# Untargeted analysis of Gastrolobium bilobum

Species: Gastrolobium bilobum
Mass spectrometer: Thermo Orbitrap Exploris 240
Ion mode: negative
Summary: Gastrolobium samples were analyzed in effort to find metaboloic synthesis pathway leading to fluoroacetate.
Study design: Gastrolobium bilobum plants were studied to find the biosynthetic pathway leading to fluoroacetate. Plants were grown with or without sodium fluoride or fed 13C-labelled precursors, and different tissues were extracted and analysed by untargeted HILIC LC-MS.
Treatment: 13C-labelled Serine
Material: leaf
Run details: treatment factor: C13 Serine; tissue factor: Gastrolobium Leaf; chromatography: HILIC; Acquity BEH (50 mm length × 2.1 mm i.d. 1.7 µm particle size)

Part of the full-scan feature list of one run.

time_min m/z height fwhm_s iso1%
1.78 282.084 4.3e5 1 18
1.78 68.996 1.8e5 4 -
1.78 350.072 1.2e5 1 -
1.78 366.046 6.4e4 1 -
1.78 248.887 6.1e4 4 -
1.78 328.090 5.4e4 1 -
1.78 187.942 3.3e5 1 -
1.78 229.937 1.9e5 1 -
1.78 161.046 1.8e5 1 -
1.78 329.088 1.0e5 1 -
1.78 99.009 8.9e4 2 -
1.78 276.018 8.7e4 1 -
1.78 305.013 8.6e4 2 -
1.78 243.000 7.7e4 4 -
1.78 237.025 6.5e4 1 -
1.78 177.903 6.5e4 9 -
1.78 418.059 6.1e4 1 -
1.78 188.942 5.4e4 2 -
1.78 227.079 5.0e4 1 -
1.79 118.993 3.5e5 4 -
1.79 226.996 2.5e5 1 -
1.79 356.099 8.1e4 1 -
1.79 223.909 6.9e4 1 -
1.79 88.004 5.5e4 8 -
1.79 272.883 5.4e4 1 -
1.79 210.931 1.4e5 4 -
1.79 160.062 1.1e5 1 -
1.79 187.098 9.9e4 2 -
1.79 235.954 8.6e4 3 -
1.79 210.969 7.3e4 4 -
1.79 322.893 5.9e4 8 -
1.79 93.008 5.3e5 3 -
1.79 80.975 3.3e5 2 -
1.79 146.966 2.8e5 3 -
1.79 194.906 2.8e5 5 -
1.79 371.099 1.6e5 1 -
1.79 391.125 5.3e4 1 -
1.79 145.014 5.0e4 1 -
1.79 187.038 4.7e5 1 -
1.79 151.061 4.2e5 1 -
1.79 189.035 1.5e5 1 -
1.79 265.054 1.0e5 1 -
1.79 389.112 1.0e5 1 -
1.79 80.002 5.5e4 3 -
1.80 197.067 4.4e5 1 -
1.80 410.865 1.6e5 9 -
1.80 273.891 6.6e4 4 -
1.80 101.024 7.2e4 1 -
1.80 116.929 2.5e5 11 -
1.80 286.951 9.6e4 6 -
1.80 443.120 1.9e5 1 -
1.80 192.929 8.2e4 4 -
1.80 202.074 6.2e4 1 -
1.80 119.947 5.4e4 5 -
1.80 136.910 5.2e4 5 -
1.81 128.960 3.4e5 4 -
1.81 119.035 3.2e5 1 -
1.81 533.151 2.7e5 1 27
1.81 523.122 1.5e5 1 -
1.81 335.891 7.7e4 7 -
1.81 310.115 5.7e4 2 -
1.81 525.120 5.6e4 1 -
1.81 220.083 6.2e5 1 15
1.81 384.073 1.2e5 2 -
1.81 550.142 5.9e4 1 -
1.81 230.998 5.2e4 8 -
1.81 241.047 2.2e5 2 -
1.81 330.119 2.2e5 1 21
1.81 435.091 1.9e5 1 27
1.81 366.096 6.7e4 1 -
1.81 513.034 5.0e4 1 -
1.82 118.993 3.7e5 2 -
1.82 208.935 3.0e5 5 -
1.82 208.986 1.0e5 7 -
1.82 220.960 9.4e4 7 -
1.82 173.957 7.0e4 9 -
1.82 125.900 5.1e4 3 -
1.82 178.815 5.1e4 5 -
1.82 172.958 5.6e5 9 -
1.82 163.061 5.8e4 2 -
1.82 257.028 5.2e4 1 -
1.83 481.096 3.6e5 1 21
1.83 129.019 2.9e5 1 -
1.83 182.046 2.1e5 1 -
1.83 160.007 1.4e5 1 -
1.83 174.954 1.2e5 5 -
1.83 549.084 1.1e5 1 -
1.83 497.071 5.4e4 1 -
1.83 142.982 2.3e5 6 -
1.83 68.996 2.2e5 5 -
1.83 174.017 1.0e5 1 -
1.83 367.065 9.2e4 1 -
1.83 188.056 8.7e4 2 -
1.83 318.021 5.2e4 1 -
1.83 268.104 7.5e4 1 -
1.83 155.010 1.7e5 1 -
1.83 210.983 7.6e4 5 -
1.83 174.077 6.9e4 1 -
1.83 337.051 6.0e4 1 -
1.84 345.083 5.7e5 1 21
1.84 299.077 2.2e5 1 20
1.84 335.054 1.7e5 1 -
1.84 289.060 1.7e5 1 -
1.84 316.079 8.8e4 1 -
1.84 258.075 7.4e4 1 -
1.84 305.082 7.1e4 1 -
1.84 222.098 6.9e4 1 -
1.84 362.073 6.2e4 1 -
1.84 204.085 6.1e4 4 -
1.84 218.963 6.1e5 9 -
1.84 355.103 3.2e5 1 18
1.84 303.085 1.8e5 1 -
1.84 381.101 1.8e5 1 -
1.84 330.104 1.3e5 1 -
1.84 202.074 5.7e4 3 -
1.84 423.091 9.4e4 1 -
1.84 200.953 6.2e4 7 -
1.84 93.008 5.2e5 8 -
1.84 227.060 6.1e4 3 -
1.84 409.097 6.0e4 1 -
1.85 325.093 3.9e5 1 18
1.85 98.972 2.4e5 9 -
1.85 375.093 2.0e5 1 -
1.85 341.109 1.2e5 1 -
1.85 269.088 6.9e4 1 -
1.85 331.080 6.8e4 1 -
1.85 329.088 3.1e5 1 18
1.85 371.098 7.7e4 1 -
1.85 384.862 7.5e4 5 -
1.85 112.015 7.1e4 3 -
1.85 154.947 6.4e4 4 -
1.85 365.065 5.1e4 1 -
1.85 397.075 1.1e5 1 -
1.85 232.764 9.6e4 2 -
1.85 393.081 8.8e4 1 -
1.85 79.018 5.8e4 3 -
1.85 144.977 3.2e5 9 -
1.86 232.925 9.3e4 3 -
1.86 315.072 4.1e5 1 -
1.86 383.060 7.6e4 1 -
1.86 219.963 7.3e4 3 -
1.86 395.894 5.5e4 5 -
1.86 197.963 1.8e5 3 -
1.86 224.803 1.4e5 4 -
1.86 306.919 1.1e5 4 -
1.86 234.762 8.5e4 2 -
1.86 247.960 5.6e4 2 -
1.86 472.834 5.2e4 7 -
1.86 332.922 2.5e5 5 -
1.86 238.932 1.0e5 5 -
1.86 230.766 6.5e4 2 -
1.87 157.872 1.3e5 6 -
1.87 484.871 5.0e4 3 -
1.87 155.874 2.1e5 6 -
1.87 138.860 1.6e5 11 -
1.87 226.801 9.5e4 3 -
1.87 316.875 8.5e4 3 -
1.87 328.046 7.9e4 1 -
1.87 400.909 1.8e5 5 -
1.87 462.878 1.7e5 5 -
1.87 367.907 9.9e4 4 -
1.87 530.866 8.5e4 5 -
1.87 230.970 6.5e4 2 -
1.87 328.904 6.0e4 3 -
1.88 215.033 3.2e5 5 -
1.88 68.996 2.1e5 1 -
1.88 293.049 2.0e5 1 -
1.88 478.852 7.5e4 4 -
1.88 327.130 6.1e4 3 -
1.88 598.854 5.1e4 2 -
1.88 256.958 8.9e4 1 -
1.88 242.052 8.1e4 5 -
1.88 258.916 3.8e5 9 -
1.88 217.030 1.2e5 4 -
1.88 254.960 1.1e5 1 -
1.88 305.013 7.1e4 2 -
1.88 210.884 7.0e4 1 -
1.88 216.036 5.3e4 3 -
1.88 102.949 5.0e4 10 -
1.89 157.062 3.8e5 1 -
1.89 129.976 3.3e5 5 -
1.89 212.979 2.5e5 9 -
1.89 129.019 1.2e5 1 -
1.89 109.041 7.1e4 1 -
1.89 396.892 6.5e4 3 -
1.89 176.949 6.4e4 1 -
1.89 326.903 5.1e5 7 9
1.89 87.009 1.8e5 2 -
1.89 142.897 1.4e5 1 -
1.89 123.902 9.6e4 8 -
1.89 307.065 8.8e4 2 -
1.89 184.890 5.7e4 4 -
1.89 242.943 5.5e4 4 -
1.89 394.891 5.7e5 5 -
1.89 129.936 1.4e5 2 -
1.89 100.905 1.3e5 1 -
1.89 144.992 1.2e5 2 -
1.89 201.038 9.0e4 2 -
1.89 233.930 8.5e4 2 -
1.89 144.894 8.2e4 1 -
1.89 269.088 7.8e4 1 -
1.89 405.982 5.8e4 1 -
1.89 237.044 5.7e4 1 -
1.89 278.930 5.5e4 5 -
1.89 68.996 3.4e5 2 -
1.89 98.907 3.3e5 1 -
1.89 173.926 3.2e5 2 -
1.89 113.989 3.0e5 6 -
1.89 349.995 1.8e5 1 -
1.89 265.119 1.1e5 1 -
1.89 143.035 8.6e4 2 -
1.89 336.859 7.6e4 1 -
1.89 188.933 6.6e4 5 -
1.89 108.936 6.4e4 1 -
1.89 100.904 6.1e4 2 -
1.89 203.056 5.4e4 1 -
1.90 133.051 4.6e5 2 -
1.90 187.942 3.4e5 1 -
1.90 146.939 3.3e5 11 -
1.90 129.019 2.6e5 1 -
1.90 75.009 2.4e5 23 -
1.90 173.009 2.2e5 2 -
1.90 229.937 1.6e5 1 -
1.90 163.986 1.2e5 3 -
1.90 299.077 1.1e5 1 -
1.90 188.056 8.6e4 2 -
1.90 102.902 6.7e4 2 -
1.90 184.984 6.5e4 3 -
1.90 165.041 6.5e4 2 -
1.90 319.984 5.9e4 2 -
1.90 174.077 5.7e4 1 -
1.90 59.014 5.6e4 2 -
1.90 491.141 3.9e5 1 22
1.90 299.919 2.8e5 2 19
1.90 175.061 1.7e5 1 -
1.90 237.025 1.6e5 2 -
1.90 307.041 1.1e5 1 -
1.90 275.994 1.1e5 2 -
1.90 205.035 1.1e5 1 -
1.90 283.104 1.1e5 2 -
1.90 337.994 9.4e4 1 -
1.90 145.051 9.3e4 2 -
1.90 281.062 9.2e4 1 -
1.90 168.981 7.9e4 1 -
1.90 256.067 7.4e4 1 -
1.90 218.031 6.2e4 2 -
1.90 212.989 6.2e4 1 -
1.90 374.907 5.6e4 6 -
1.90 142.999 5.6e4 2 -
1.90 174.041 5.6e4 1 -
1.90 59.770 5.2e4 1 -
1.90 131.071 4.1e5 1 -
1.90 191.020 4.0e5 1 -
1.90 191.056 3.2e5 2 -
1.90 161.046 2.1e5 2 -
1.90 375.028 1.6e5 1 -
1.90 325.997 1.2e5 1 -
1.90 174.956 1.1e5 3 -
1.90 359.102 1.1e5 1 -
1.90 194.989 8.0e4 12 -
1.90 285.909 7.6e4 4 -
1.90 188.888 6.9e4 2 -
1.90 443.016 6.4e4 1 -
1.90 225.088 6.2e4 1 -
1.90 147.030 6.0e4 2 -
1.90 111.009 5.6e4 2 -
1.90 444.973 5.2e4 2 -
1.90 118.993 5.6e5 3 -
1.90 160.062 4.4e5 1 -
1.90 80.975 4.1e5 8 -
1.90 201.124 3.5e5 1 -
1.90 318.980 2.5e5 3 -
1.90 180.067 2.2e5 1 -
1.90 384.029 1.9e5 1 -
1.90 99.009 1.6e5 2 -
1.90 101.024 1.5e5 4 -
1.90 245.078 1.4e5 1 -
1.90 332.015 9.4e4 1 -
1.90 400.003 8.9e4 1 -
1.90 71.014 8.8e4 2 -
1.90 264.028 8.4e4 1 -
1.90 57.976 8.3e4 1 -
1.90 227.054 8.1e4 1 -
1.90 202.074 8.0e4 2 -
1.90 59.014 7.5e4 1 -
1.90 262.976 7.3e4 2 -
1.90 117.019 7.2e4 2 -
1.90 292.997 6.5e4 2 -
1.90 220.083 5.2e5 2 -
1.90 316.042 4.9e5 1 10
1.90 344.979 1.7e5 3 -
1.90 168.989 1.5e5 3 -
1.90 268.104 1.4e5 1 -
1.90 126.905 9.9e4 14 -
1.90 520.004 7.4e4 1 -
1.90 467.990 6.3e4 1 -
1.90 172.062 6.1e4 1 -
1.90 245.043 5.8e4 1 -
1.91 209.067 4.5e5 1 9
1.91 119.035 4.1e5 2 -
1.91 222.098 3.2e5 1 -
1.91 219.015 1.9e5 3 -
1.91 313.114 1.7e5 1 -
1.91 244.985 1.7e5 8 -
1.91 190.888 1.2e5 2 -
1.91 452.016 1.1e5 1 -
1.91 255.072 1.0e5 1 -
1.91 157.012 7.6e4 2 -
1.91 468.897 1.6e5 6 -
1.91 84.991 7.5e4 5 -
1.91 187.889 6.9e4 2 -
1.91 363.973 6.0e4 4 -
1.91 598.853 5.3e4 1 -
1.91 192.841 5.2e4 1 -
1.91 442.894 4.9e4 6 -
1.91 230.970 1.3e5 4 -
1.91 195.051 1.0e5 1 -
1.91 346.126 9.7e4 1 -
1.91 536.884 8.9e4 3 -
1.91 227.060 6.1e4 2 -
1.91 656.885 3.2e5 2 -
1.91 68.002 1.1e5 1 -
1.91 758.866 9.9e4 1 -
1.91 604.872 5.9e4 2 -
1.91 664.872 5.1e4 1 -
1.92 724.872 1.8e5 1 -
1.92 690.879 1.6e5 1 -
1.92 155.874 1.1e5 1 -
1.92 792.860 9.3e4 1 -
1.92 691.381 5.9e4 1 -
1.92 860.848 5.4e4 1 -
1.92 588.898 4.3e5 3 14
1.92 114.990 1.2e5 5 -
1.92 622.891 9.9e4 1 -
1.93 334.076 1.5e5 2 -
1.93 249.964 1.0e5 2 -
1.93 706.419 5.5e4 2 -
1.93 672.426 5.2e4 1 -
1.93 234.832 1.2e5 20 -
1.93 309.020 6.5e4 2 -
1.93 300.974 5.9e4 2 -
1.93 175.025 1.5e5 1 -
1.93 371.119 1.2e5 2 -
1.93 329.088 9.6e4 2 -
1.93 131.035 8.6e4 2 -
1.93 275.039 8.3e4 2 -
1.93 241.033 7.5e4 2 -
1.93 187.109 7.1e4 2 -
1.93 280.140 6.3e4 2 -
1.93 740.413 4.9e4 1 -
1.94 232.987 6.1e4 2 -
1.94 299.098 6.0e4 2 -
1.94 368.961 5.9e4 2 -
1.94 323.135 5.2e4 2 -
1.94 227.077 3.2e5 2 10
1.94 173.046 2.0e5 2 -
1.94 343.125 1.9e5 2 -
1.94 196.023 8.0e4 2 -
1.94 180.059 1.0e5 2 -
1.94 325.114 8.1e4 2 -
1.94 97.012 7.2e4 2 -
1.94 146.046 6.4e4 2 -
1.94 227.054 6.1e4 3 -
1.94 163.061 2.9e5 2 -
1.94 128.035 1.4e5 2 -
1.95 297.119 5.8e4 2 -
1.95 439.107 5.0e4 1 -
1.95 68.996 1.4e5 2 -
1.95 61.988 4.0e5 1 -
1.95 293.049 1.1e5 2 -
1.95 93.008 5.5e5 2 -
1.95 173.926 3.0e5 2 -
1.95 144.067 7.8e4 2 -
1.95 229.048 5.7e4 3 -
1.95 145.924 5.1e4 2 -
1.96 132.992 3.1e5 11 -
1.96 215.033 5.6e4 2 -
1.96 68.996 1.1e5 1 -
1.96 166.994 6.6e4 2 -
1.96 210.984 6.1e4 12 -
1.96 226.801 5.8e4 1 -
1.96 100.905 5.1e4 3 -
1.96 306.919 7.4e4 4 -
1.96 182.999 6.5e4 1 -
1.96 102.957 5.6e4 5 -
1.96 411.112 5.2e4 3 -
1.97 343.124 1.7e5 1 -
1.97 329.109 1.5e5 1 -
1.97 462.878 1.0e5 2 -
1.97 394.891 3.2e5 4 8
1.97 530.866 5.2e4 1 -
1.97 194.906 5.0e4 1 -
1.97 384.862 5.1e4 1 -
1.97 155.874 1.4e5 2 -
1.98 105.019 4.3e5 1 -
1.98 455.102 1.8e5 1 -
1.98 337.078 1.7e5 1 -
1.98 377.086 1.0e5 1 -
1.98 227.061 6.1e4 3 -
1.98 118.993 2.9e5 9 -
